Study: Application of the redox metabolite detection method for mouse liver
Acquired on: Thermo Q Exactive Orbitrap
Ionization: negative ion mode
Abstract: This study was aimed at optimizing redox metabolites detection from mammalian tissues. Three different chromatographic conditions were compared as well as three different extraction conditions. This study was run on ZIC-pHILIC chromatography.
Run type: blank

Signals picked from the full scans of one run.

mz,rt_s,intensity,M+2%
170.083,35,2.1e4,-
211.171,35,2.0e4,-
169.051,35,2.0e4,-
328.927,35,1.8e4,-
478.265,36,3.6e4,-
512.270,36,2.7e4,-
905.987,37,6.3e4,-
239.140,37,5.2e4,-
204.971,37,5.1e4,-
93.001,37,3.4e4,-
139.015,37,2.8e4,-
207.103,37,2.4e4,-
245.918,37,2.4e4,-
231.041,37,2.3e4,-
120.046,37,2.3e4,-
161.046,37,2.2e4,-
118.023,37,2.1e4,-
207.830,37,2.1e4,-
366.941,37,2.0e4,-
190.015,37,1.9e4,-
178.044,37,1.9e4,-
90.010,37,1.9e4,-
294.135,37,1.8e4,-
287.994,37,1.8e4,-
242.873,37,1.7e4,-
270.943,37,1.6e4,-
96.977,38,8.1e4,-
153.031,38,2.7e4,-
324.989,38,2.5e4,-
214.190,38,2.3e4,-
162.960,38,2.3e4,-
213.143,38,2.2e4,-
128.997,38,1.9e4,-
341.115,38,1.7e4,-
136.974,41,2.2e4,-
291.027,41,1.8e4,-
307.265,41,1.6e4,-
624.971,43,9.4e4,-
394.965,43,9.0e4,-
524.975,43,7.8e4,-
